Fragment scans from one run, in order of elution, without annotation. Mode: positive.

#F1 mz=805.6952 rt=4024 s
184.0751 999
269.1041 121
451.2352 112
469.4443 129
523.7281 146
549.5187 297
567.5114 156
663.6130 234
664.6379 719
681.6769 529
731.6658 103
745.4707 275
746.5958 325
747.4913 200
749.8424 104
786.8840 114
788.0043 684
788.7539 687

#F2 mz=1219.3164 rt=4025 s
281.9031 472
311.0777 969
355.0449 498
356.2038 873
371.1457 465
385.1925 768
387.1425 389
445.0198 409
503.0108 635
505.0534 571
535.1302 393
571.1830 391
607.2453 361
608.2008 352
609.1800 522
831.2643 999
905.5146 795
1188.4568 495

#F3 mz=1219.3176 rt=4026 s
281.0085 643
311.0382 377
324.9663 193
341.0742 331
355.0558 999
372.2569 177
385.0758 288
429.0987 495
430.0753 290
445.1343 303
446.0069 227
459.3169 361
503.2974 353
534.1954 227
608.2200 332
682.2235 287
755.1757 237
1187.3073 264

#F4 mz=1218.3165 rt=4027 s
266.9537 298
281.0489 188
311.0760 568
324.9769 213
341.0374 421
355.1021 999
371.1581 390
385.2969 307
429.1892 439
459.2762 290
503.2584 370
533.1945 147
607.1860 257
681.2755 466
829.2253 229
903.1855 447
1185.3693 167
1186.4015 337

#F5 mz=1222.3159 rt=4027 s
268.9670 507
311.2645 753
312.1054 588
313.1461 549
315.1091 502
356.1260 824
357.1328 935
371.2644 999
462.1703 831
505.2365 706
521.1311 532
610.3960 647
611.3149 895
757.2281 937
833.2355 879
906.2407 753
1190.0841 518
1204.2408 675

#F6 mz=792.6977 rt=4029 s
492.5020 129
493.4274 278
494.4305 616
495.4157 499
519.4299 150
520.4236 499
521.4429 508
548.4604 62
549.4547 85
573.4911 126
574.4937 530
575.4828 736
602.5626 114
603.5010 211
651.4890 101
757.7216 131
774.6476 69
775.6821 999

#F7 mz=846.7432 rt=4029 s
100.1116 134
184.0720 999
185.0756 176
186.0762 73

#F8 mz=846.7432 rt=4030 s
184.0027 999
185.0241 252
362.3157 104
467.4606 349
516.5075 109
541.5008 190
542.4863 318
565.4619 190
566.5215 280
590.5487 130
618.5812 192
646.5150 575
661.6672 340
674.5565 155
705.7610 626
786.8683 129
787.7966 149
828.7977 165

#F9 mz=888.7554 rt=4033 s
313.2377 93
523.5135 246
543.3994 326
549.5536 296
551.4853 999
567.4875 94
577.5021 211
589.4364 96
597.5840 201
599.4481 68
615.6234 270
623.4869 267
632.5013 123
829.5038 130
830.6051 142
853.7317 144
870.6995 200
871.7762 706

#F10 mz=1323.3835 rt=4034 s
112.0386 69
115.1445 68
163.0569 75
194.9410 66
223.0609 114
225.0423 98
232.1426 61
237.0774 999
238.0787 218
239.0763 72
376.2659 72
492.2912 69
639.7735 64
882.7853 68
888.6107 63
917.0032 71
1177.7158 81
1297.3705 89

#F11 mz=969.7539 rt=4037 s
337.2674 112
338.2351 164
339.2100 99
621.5182 117
622.4965 466
623.4684 945
624.5074 560
625.4916 66
647.5447 189
648.5051 538
649.5018 799
650.5011 707
670.4708 55
671.4524 126
672.4762 132
934.7583 72
951.8264 51
952.7050 999

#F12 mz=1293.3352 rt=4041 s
310.9111 692
312.1902 423
329.8416 275
355.1521 795
356.1481 354
357.0376 270
371.1702 374
416.1110 273
429.0836 999
430.0694 436
431.2113 493
446.0073 290
461.2271 515
534.1965 382
757.3020 417
758.3060 360
1040.2104 280
1262.5641 382

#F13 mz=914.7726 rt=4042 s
311.2547 50
313.2523 69
541.5571 47
549.5800 99
551.4868 484
569.4591 216
575.5643 423
577.6095 409
593.5071 44
595.5273 187
603.6002 50
623.5075 423
641.5233 492
647.5214 43
839.8079 63
879.7401 999
896.8583 113
897.7394 679

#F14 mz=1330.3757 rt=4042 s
1279.5010 67
1281.1409 999

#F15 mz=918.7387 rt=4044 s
571.4840 223
572.4775 512
573.4667 457
575.4976 65
596.4535 83
597.4871 172
598.4656 316
599.4816 350
603.5450 75
619.4901 87
621.4980 100
623.5361 64
645.4716 64
647.4656 76
649.5784 85
673.5376 65
883.7732 90
901.6580 999

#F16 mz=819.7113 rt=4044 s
184.0021 255
184.9519 48
517.5125 47
519.4463 62
520.4525 179
521.4424 275
522.4514 195
563.4585 32
600.4985 76
601.5144 172
602.5151 202
619.4786 50
784.7054 55
801.7767 101
802.6816 999
803.3247 45

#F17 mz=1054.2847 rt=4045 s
149.0437 998
167.0541 369
221.0826 741
225.0410 829
226.0414 162
239.0931 442
281.0491 485
282.0495 159
285.0077 719
286.0081 248
299.0595 999
300.0599 344
341.0153 254
344.9741 292
355.0673 435
356.0681 222
359.0255 586
360.0262 262

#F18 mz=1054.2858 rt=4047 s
149.0436 664
167.0540 208
221.0825 699
225.0408 519
239.0930 406
281.0488 455
285.0074 408
295.1006 50
299.0592 889
341.0149 266
344.9734 196
355.0671 999
359.0255 671
400.9813 102
415.0341 271
418.9929 106
429.0853 110
475.0034 42

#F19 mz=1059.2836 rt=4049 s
268.9604 157
281.0494 377
281.9948 318
283.0066 365
341.9505 163
355.0388 626
356.0563 555
357.0349 999
358.0341 546
359.0061 225
429.0983 212
430.2034 254
431.0424 333
432.0620 330
504.0855 224
505.0602 433
506.0805 432
507.1428 189

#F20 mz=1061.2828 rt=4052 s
269.0162 268
281.0866 438
282.0559 510
283.0953 603
343.0898 231
355.0920 373
356.0631 507
357.0394 999
358.1226 771
359.0607 727
431.1105 578
432.0945 415
433.0917 329
505.1292 321
506.1101 543
507.1186 391
508.1929 316
1044.0463 269

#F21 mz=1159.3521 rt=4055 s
155.8524 31
221.0801 31
223.0616 150
224.0660 39
225.0392 64
237.0775 999
238.0781 190
239.0748 167
356.4006 39
518.0985 30
546.0316 36
555.0567 31
604.0927 33
655.9264 33

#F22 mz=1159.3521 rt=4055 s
237.0796 999
238.0316 285
239.0970 252
250.9227 185
280.9782 255
310.9916 461
311.9721 208
313.2088 183
341.0752 447
355.0982 542
372.0553 209
429.0749 387
509.6150 187
549.4265 254
683.2567 269
831.1796 191
905.1456 189
1102.0320 219

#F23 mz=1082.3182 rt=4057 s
355.0146 100
470.4243 98
506.3646 999
507.4850 90
523.3792 207
590.9598 60
632.6556 82
682.8496 69
809.7140 108
900.8916 63
1011.9392 85
1023.9518 95
1024.7051 71
1038.2003 134
1051.6947 151
1054.8638 78
1065.0886 381
1067.2092 77

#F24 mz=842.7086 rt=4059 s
311.2567 38
312.1912 57
495.4328 232
496.4370 570
497.4200 431
519.3829 67
545.4487 259
547.4102 89
568.4640 57
569.4229 63
571.5581 84
573.4980 46
597.4539 82
599.5591 147
624.5394 47
625.4968 175
807.7284 75
825.6438 999

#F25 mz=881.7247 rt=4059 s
533.6361 49
582.5325 50
583.4017 67
584.5178 71
585.6130 48
586.5656 45
597.5095 43
598.6101 77
599.5903 52
600.5739 99
612.6134 76
614.6445 46
625.5976 59
739.5952 56
740.7706 374
846.7305 86
863.7100 129
864.7841 999

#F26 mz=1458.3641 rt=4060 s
354.9764 40
417.0215 39
477.1085 68
579.8526 127
628.4346 46
830.0400 60
905.0885 32
979.5184 47
1001.7167 66
1039.2010 81
1059.6469 58
1187.0863 123
1400.6548 117
1409.3840 999
1415.6707 50
1440.1364 115

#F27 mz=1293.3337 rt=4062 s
311.1787 999
312.0520 400
355.0597 317
355.9102 428
357.0501 556
371.0948 266
385.1595 333
429.0932 284
430.0619 324
460.4436 316
503.1570 315
609.1995 353
683.2117 563
830.3011 290
905.5049 421
978.5920 361
980.1001 256
1262.3497 283

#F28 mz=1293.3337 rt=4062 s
281.0468 284
311.0946 682
355.1174 793
371.1071 318
429.1024 413
430.0952 404
459.3333 365
533.1526 318
607.3505 282
608.0498 276
682.3821 283
726.4361 282
756.2432 292
830.2573 532
904.2357 251
978.2642 999
1260.1860 406
1261.3875 403

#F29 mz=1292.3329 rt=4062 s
281.0655 522
311.1243 650
324.9962 225
340.9462 331
355.0878 875
371.0553 538
385.1165 346
429.1092 999
459.1295 430
503.0684 251
533.2719 468
607.2988 253
681.2607 434
829.2987 322
903.4064 240
977.3149 317
1259.3424 344
1260.3667 391

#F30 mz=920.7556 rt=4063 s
572.4974 107
573.5311 133
574.5135 70
593.4998 82
597.4797 60
598.4945 106
599.5309 117
600.5811 69
622.4931 111
623.5320 150
624.5326 77
625.5364 115
649.5303 78
650.5347 89
651.5471 105
885.7512 60
902.7014 113
903.7483 999

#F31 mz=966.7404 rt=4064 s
311.1654 73
621.4864 999
623.5209 94
695.5343 137
949.7390 271

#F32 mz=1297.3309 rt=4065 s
283.0517 485
312.0946 492
342.9580 483
357.0810 321
358.0768 453
370.8999 613
372.1196 425
376.0183 350
430.0101 357
432.1382 336
505.2970 586
535.3108 579
683.2709 440
757.2681 491
980.4143 540
982.3273 889
1264.2000 619
1265.3629 999

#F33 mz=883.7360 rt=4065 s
95.0849 92
184.0717 999
185.0764 110
202.9604 57
442.2870 56
445.0142 64
468.4456 58
556.9615 59
571.5271 54
631.9021 54
865.8651 66

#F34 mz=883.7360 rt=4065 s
521.5668 277
522.5286 369
537.4524 84
538.5931 157
547.4862 144
585.4636 86
601.7122 80
603.7012 83
627.5891 101
637.5109 99
638.5184 188
665.5892 100
666.5574 133
742.7245 391
848.7501 415
865.2117 89
865.9220 445
866.8354 999

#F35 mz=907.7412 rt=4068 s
341.0628 123
355.0018 312
356.0048 155
429.1362 243
430.0406 475
431.1709 118
560.4762 133
561.5815 255
562.5814 180
576.5371 129
578.6025 111
610.6025 147
634.6191 160
766.8030 175
872.7366 178
889.8105 325
890.7236 999
907.7499 880

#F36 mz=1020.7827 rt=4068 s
269.1795 34
311.2067 33
387.2669 105
388.2560 129
389.2613 48
671.5970 62
672.5116 160
673.5449 350
674.5645 673
675.5312 804
676.4691 65
697.5140 175
698.5522 616
699.5352 736
700.5530 130
701.5415 139
985.8646 60
1003.7695 999

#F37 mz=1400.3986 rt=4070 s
126.9091 63
154.9990 57
221.0817 55
223.0625 178
226.0370 56
237.0775 999
238.0787 236
239.0753 212
339.8152 58
368.4034 56
507.7262 58
717.5057 55
724.6130 57
907.1993 56
998.1554 55
1298.2377 75

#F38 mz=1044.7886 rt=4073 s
311.1535 33
387.3116 62
697.5259 502
698.6394 48
699.5101 999
700.2197 38
701.6450 60
725.5647 38
1027.7350 442

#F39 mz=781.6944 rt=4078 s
184.0897 539
313.3507 132
392.4739 155
393.2479 211
451.4273 286
479.5560 256
482.4890 241
483.5175 123
497.4450 238
521.5494 115
549.6152 114
553.4517 124
581.6174 107
657.8555 121
723.6610 156
746.6212 307
763.6674 999
764.7041 440

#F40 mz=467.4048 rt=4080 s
95.0992 42
109.0702 346
111.1207 86
123.1040 199
137.0598 122
151.1719 46
155.0546 279
165.1235 99
183.0872 951
193.1267 87
211.1300 999
239.1979 280
449.4064 35

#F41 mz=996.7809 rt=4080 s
311.2324 38
337.3109 40
338.3194 42
647.5170 66
648.5302 201
649.5533 447
650.5489 874
651.5469 916
652.5037 64
653.6030 49
675.5966 62
676.5695 79
677.5505 85
697.6252 38
698.5349 129
699.5002 170
961.7886 69
979.7305 999

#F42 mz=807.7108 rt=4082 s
104.1398 70
115.9691 57
124.9997 61
129.9606 53
184.0717 999
185.0753 128
255.1087 68
261.2184 80
395.1696 57
444.2449 62
648.1141 70
740.5199 55
756.6603 74
759.0227 69
782.5011 72

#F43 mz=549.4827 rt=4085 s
121.0397 43
123.1223 72
135.0567 59
137.1602 52
149.1332 48
151.0908 34
211.1091 193
219.1353 51
237.1502 181
239.1809 104
247.1588 93
265.2165 398
285.1910 120
313.3220 50
321.2180 89
475.5014 54
531.4447 36
549.4789 999

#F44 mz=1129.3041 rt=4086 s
149.0436 999
167.0542 304
221.0822 900
225.0409 885
226.0408 198
239.0924 711
281.0485 472
285.0067 453
299.0592 870
300.0591 335
301.0595 223
341.0149 287
355.0673 890
356.0687 411
357.0646 354
359.0254 901
360.0256 358
361.0230 273

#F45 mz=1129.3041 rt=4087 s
149.0437 715
167.0535 211
221.0823 865
222.0831 173
225.0409 762
239.0930 574
281.0492 474
282.0505 162
285.0073 550
299.0592 851
300.0598 304
341.0154 306
355.0674 999
356.0678 344
359.0254 846
360.0261 389
415.0327 198
429.0869 162

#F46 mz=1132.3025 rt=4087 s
266.9375 163
281.0882 330
281.9756 243
282.9582 248
340.9845 330
341.9756 225
343.0082 280
355.0118 670
356.0359 529
357.0069 803
358.0098 244
429.0386 770
430.1639 628
431.0656 999
432.0427 366
433.1265 183
505.0266 280
1115.2047 152

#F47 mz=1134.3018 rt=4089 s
281.0410 290
282.9827 304
283.9635 215
341.0951 264
343.0139 380
355.0825 558
356.0156 689
357.0701 721
358.0895 505
359.0859 329
429.0927 279
430.0807 487
431.1304 999
432.0966 578
433.0920 475
505.1799 215
506.0513 276
507.2077 278

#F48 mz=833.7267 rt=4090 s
106.9387 56
109.1004 58
124.9581 62
135.9112 54
184.0719 999
185.0751 129
217.8322 54
298.8985 62
339.9077 56
451.2337 68
482.1459 73
588.6657 63
590.8456 64
634.8304 63
650.6892 71
655.1085 51

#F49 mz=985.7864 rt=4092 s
389.1570 84
576.6901 117
623.7646 92
639.5875 220
640.6124 144
648.8486 111
650.6523 86
658.6240 96
661.4613 86
663.4113 151
664.5541 179
686.5299 92
687.7454 110
950.7610 166
953.8409 98
968.1221 196
968.9308 999
985.7837 656

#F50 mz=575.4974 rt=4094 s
135.0134 79
149.0651 85
151.1535 54
161.0452 74
163.1065 107
175.1748 64
177.1416 57
189.1148 53
237.1180 52
239.1163 287
245.1605 181
263.1906 541
301.2447 87
313.2450 331
319.2078 999
501.4739 153
519.5494 52
557.5125 57

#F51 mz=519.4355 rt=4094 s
109.1069 93
123.0914 72
135.0707 98
147.0542 63
149.1197 96
161.0656 97
163.1043 129
175.1108 73
177.0783 69
183.1243 347
189.1176 74
245.1675 284
257.1835 330
263.1656 634
301.1953 62
319.2226 999
445.3645 125
519.4305 725

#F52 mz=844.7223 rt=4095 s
183.9519 547
185.0567 69
497.4584 75
522.4833 100
523.4506 235
524.4486 296
525.4547 265
526.4865 204
571.4720 96
572.4569 177
574.5126 73
575.4897 94
576.4495 214
577.5652 350
578.5477 218
628.5421 82
810.7863 74
828.6760 999

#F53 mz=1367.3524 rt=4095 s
311.1555 999
326.9930 340
341.0303 367
355.0358 971
356.0651 349
371.1262 401
429.0546 640
431.0773 308
445.1816 280
460.1270 379
503.1506 453
757.3782 448
830.4187 314
905.2710 557
978.1685 541
979.4496 464
1053.3120 537
1336.3234 754

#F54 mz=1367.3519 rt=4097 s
147.8681 37
223.0617 101
237.0772 999
238.0775 166
356.8945 38
359.0218 41
386.4747 37
386.8814 32
433.9211 41
836.2835 40
872.2408 39
887.9468 32
888.0190 31
984.9270 44
1226.5598 44
1234.1792 43
1265.5060 51
1297.2274 45

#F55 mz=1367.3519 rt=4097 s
311.1580 440
327.0439 462
354.9784 999
371.0037 690
429.1743 895
430.2289 698
445.1408 556
459.1400 534
533.1443 878
607.2294 372
681.3398 407
829.4667 501
904.3728 424
977.5306 423
978.3429 562
1051.3676 501
1052.4092 924
1335.4106 363

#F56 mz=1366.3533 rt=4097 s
310.9952 408
341.0263 713
355.0700 642
371.0760 239
385.1528 827
429.1200 752
445.2664 317
459.0419 324
607.2320 486
681.1521 289
755.2041 364
829.1533 364
890.1458 120
903.3936 296
913.9183 168
977.0787 999
1051.2605 924
1333.5393 312

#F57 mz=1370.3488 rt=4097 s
310.9766 398
313.1291 503
326.9423 293
355.1057 636
356.9495 502
371.1117 709
386.1275 312
429.1569 999
430.1088 391
431.0712 541
432.1241 489
459.0270 332
831.2089 654
980.8000 938
1053.3091 271
1054.5312 363
1338.1256 266
1352.1481 641

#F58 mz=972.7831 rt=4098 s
623.5421 60
624.5125 170
625.4838 180
626.5280 79
627.5550 65
649.5144 123
650.5319 312
651.5242 361
652.5366 85
653.5618 72
674.5305 68
675.5443 105
676.5231 50
677.5717 50
700.5757 35
701.5392 47
937.8433 67
955.7819 999

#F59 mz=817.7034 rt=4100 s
184.0271 999
185.0018 119
495.4528 86
496.5312 139
519.5601 39
520.4925 49
521.4164 33
543.5591 46
544.5262 73
550.6868 60
551.5065 271
552.5195 509
561.4835 32
600.5424 36
617.5079 38
799.6260 181
800.6724 217

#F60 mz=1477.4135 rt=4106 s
602.6442 373
1289.6564 115
1426.8019 163
1428.4153 999

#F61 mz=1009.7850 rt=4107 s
600.4852 96
649.7757 87
650.5327 95
660.3752 92
663.4395 575
664.6053 999
675.5963 189
676.5850 297
680.6260 92
687.4562 215
688.5922 322
712.7216 175
828.1964 160
956.8940 122
974.8101 147
977.7480 480
991.8950 180
992.8575 902

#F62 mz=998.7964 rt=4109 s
313.2026 36
648.5496 35
649.5107 141
650.5240 365
651.5242 463
652.5256 280
653.5087 153
671.5168 106
676.5958 34
677.6321 66
698.6061 31
699.5414 54
700.5604 87
701.6284 185
717.4664 32
963.8087 63
980.7289 42
981.7598 999

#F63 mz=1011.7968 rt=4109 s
213.1699 126
624.6243 163
648.5883 150
649.6145 584
650.5159 935
664.6011 134
665.6684 668
666.5677 999
683.6703 178
707.5214 142
711.6583 271
712.6272 258
785.9218 123
953.9866 132
976.7689 161
979.8662 188
993.7937 910
994.8059 784

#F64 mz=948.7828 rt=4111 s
599.5473 61
600.5192 175
601.5188 176
602.5344 57
603.5338 39
649.5574 81
650.5374 245
651.5300 307
913.7434 63
931.7242 999
932.4810 42

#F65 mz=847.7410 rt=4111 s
547.5120 56
548.4996 163
549.4886 259
550.5156 195
551.5264 39
575.5421 33
576.6099 39
600.5508 78
601.5328 179
602.5591 168
812.7433 56
829.9624 47
830.7603 999

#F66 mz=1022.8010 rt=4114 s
387.2316 30
389.2971 31
649.5668 108
673.5958 63
674.5968 43
675.5529 548
676.5337 460
677.5591 461
697.5591 46
699.5715 195
700.5643 140
701.5601 177
725.5558 57
987.7919 59
1004.7021 34
1005.7869 999

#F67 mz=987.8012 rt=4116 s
601.5052 88
624.4791 124
625.6099 325
626.5779 341
639.5792 101
641.5519 262
642.6926 225
659.5526 126
663.5748 103
664.6310 123
668.3835 194
687.5991 109
690.5553 86
714.6188 100
943.8766 105
952.8000 464
969.9100 567
970.8815 999

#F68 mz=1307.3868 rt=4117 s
280.9529 503
281.8792 340
311.2550 458
311.9546 289
355.2606 999
371.1554 334
428.9917 257
445.1811 292
447.1161 233
459.1688 273
503.1366 282
609.1796 245
831.4645 351
904.2583 307
1127.3478 308
1275.4872 354
1276.3684 302
1290.1198 279

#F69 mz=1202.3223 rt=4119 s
248.9619 44
266.9275 88
280.9710 411
324.9593 121
326.8836 78
340.9648 397
354.9987 718
369.1871 39
415.0582 79
428.9991 999
503.0390 629
577.1510 31
815.2115 33
1168.3416 44
1169.2573 117
1185.0635 89

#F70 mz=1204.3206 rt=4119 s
280.9513 484
282.0061 130
324.9977 85
340.9598 336
341.9480 138
355.0384 579
355.9616 311
357.0077 201
414.9674 85
429.0457 999
430.0547 426
431.0441 487
503.0668 458
504.0837 254
505.1095 287
1170.3262 90
1171.1307 116
1187.2976 146

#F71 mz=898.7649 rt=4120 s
576.4882 39
577.5150 53
578.4989 66
579.5171 30
599.5060 96
600.4969 261
601.5071 287
863.6851 45
880.8834 61
881.7477 999

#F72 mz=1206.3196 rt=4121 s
281.1062 639
282.0696 459
283.0292 356
327.0586 255
341.0620 248
343.0823 317
355.0752 706
356.1386 519
357.0820 484
358.1184 314
429.1091 999
430.1759 574
431.1406 908
432.1610 279
504.1598 291
505.0894 613
506.1852 304
507.0744 249

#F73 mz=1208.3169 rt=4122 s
281.0718 214
282.9480 364
341.9398 203
343.0163 299
355.0143 378
356.0459 389
357.0257 660
358.0605 538
429.1768 339
430.0804 535
431.0562 999
432.0261 822
433.1095 405
505.1882 597
506.1399 289
507.1328 389
1175.1993 404
1191.1089 229

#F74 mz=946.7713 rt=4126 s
313.2752 100
314.2276 64
597.4965 32
599.4879 253
600.4842 246
601.5011 249
623.5071 156
624.5280 244
625.4890 538
627.5544 100
647.5147 65
649.5097 183
651.5262 103
672.5472 47
673.5905 85
911.8027 87
929.7310 999

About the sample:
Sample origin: Mus musculus
Sample: material: lung; strain: C57BL/6J; method: LC-MS/MS lipidomics, HSS T3 column, Velos Orbitrap, positive mode
Dataset: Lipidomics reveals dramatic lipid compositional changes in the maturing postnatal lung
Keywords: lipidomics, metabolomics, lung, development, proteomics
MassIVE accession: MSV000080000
